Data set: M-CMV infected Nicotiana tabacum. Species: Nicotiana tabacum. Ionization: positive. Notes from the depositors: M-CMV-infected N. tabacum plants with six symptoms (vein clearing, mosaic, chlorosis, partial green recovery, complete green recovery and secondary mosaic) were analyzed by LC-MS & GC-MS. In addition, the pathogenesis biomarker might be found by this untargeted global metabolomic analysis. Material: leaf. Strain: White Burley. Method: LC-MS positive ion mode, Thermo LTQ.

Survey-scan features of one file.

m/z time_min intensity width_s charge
633.9 6.24 2.4e4 2 -
810.7 6.24 2.0e4 7 -
640.5 6.24 1.9e4 4 -
642.4 6.24 1.7e4 5 -
835.5 6.24 1.5e4 8 -
929.0 6.24 1.4e4 3 -
631.8 6.24 1.3e4 6 -
767.7 6.24 6.8e4 6 -
740.6 6.24 3.0e4 6 -
888.8 6.24 2.5e4 5 1
840.6 6.24 2.2e4 4 -
801.4 6.24 2.1e4 6 -
601.6 6.24 2.0e4 5 -
868.3 6.24 1.8e4 3 -
809.7 6.24 1.7e4 6 -
822.6 6.24 1.7e4 3 -
838.5 6.24 1.5e4 7 -
766.7 6.25 2.6e4 6 -
918.7 6.25 2.1e4 4 -
873.8 6.25 2.0e4 2 -
683.5 6.25 1.9e4 5 -
924.7 6.25 1.7e4 6 -
827.9 6.25 1.6e4 2 -
741.9 6.26 4.5e4 4 -
192.3 6.26 3.4e4 5 -
937.9 6.26 2.6e4 4 1
653.6 6.26 2.5e4 6 -
932.7 6.26 2.3e4 4 -
925.7 6.26 2.3e4 7 -
985.6 6.26 2.3e4 2 1
758.3 6.26 2.2e4 3 1
419.0 6.26 1.8e4 3 -
920.4 6.26 1.8e4 4 -
637.6 6.26 1.7e4 9 -
864.4 6.26 1.7e4 6 1
786.5 6.26 1.7e4 7 -
944.6 6.26 1.7e4 3 -
936.8 6.26 1.4e4 15 -
891.8 6.26 1.3e4 4 -
896.7 6.26 1.3e4 4 -
802.7 6.27 4.1e4 3 -
900.7 6.27 3.2e4 10 -
878.0 6.27 2.7e4 6 -
659.8 6.27 2.2e4 3 -
655.4 6.27 1.9e4 4 -
446.4 6.27 1.7e4 3 -
821.7 6.27 1.7e4 15 -
419.3 6.27 1.4e4 7 -
948.8 6.27 1.4e4 4 1
852.7 6.27 2.9e4 10 -
141.0 6.27 2.4e4 6 -
638.5 6.27 2.4e4 4 -
917.3 6.27 2.3e4 5 -
654.3 6.27 2.0e4 10 -
445.4 6.27 1.6e4 4 -
909.3 6.27 1.6e4 4 -
834.6 6.27 1.5e4 7 -
898.7 6.27 1.4e4 10 -
698.3 6.28 5.5e4 3 -
879.2 6.28 4.1e4 5 -
738.6 6.28 3.7e4 2 1
218.2 6.28 2.2e4 3 -
917.8 6.28 1.8e4 5 -
866.3 6.28 1.3e4 6 1
895.7 6.28 1.3e4 3 -
862.8 6.29 2.9e4 7 -
882.4 6.29 2.9e4 8 -
792.5 6.29 1.9e4 2 -
904.3 6.30 6.0e4 4 -
877.7 6.30 2.3e4 2 -
855.1 6.30 2.2e4 4 -
891.4 6.30 1.8e4 3 -
903.4 6.30 1.9e4 4 -
615.6 6.30 1.6e4 2 -
200.9 6.31 5.6e4 19 -
204.1 6.31 5.4e4 41 -
207.1 6.31 1.5e4 23 -
220.1 6.33 1.5e4 26 -
105.1 6.33 4.2e4 10 -
224.0 6.33 2.4e4 9 -
324.3 6.35 1.3e4 9 -
212.1 6.36 2.0e4 26 -
104.1 6.36 2.3e4 25 -
227.1 6.37 1.3e4 12 -
295.1 6.39 3.6e4 8 -
200.0 6.39 3.5e4 41 -
232.1 6.39 1.5e4 8 -
310.0 6.39 1.3e4 21 -
233.1 6.40 1.3e4 25 -
303.5 6.41 2.3e4 6 -
219.1 6.41 1.7e4 22 -
295.9 6.41 3.8e4 27 -
165.0 6.42 3.5e4 40 -
94.1 6.42 2.9e4 21 -
115.1 6.45 3.0e4 34 -
186.1 6.46 5.7e4 31 -
212.9 6.46 3.5e4 4 -
202.0 6.46 3.4e4 36 -
179.3 6.46 3.0e4 5 -
188.0 6.46 2.4e4 32 -
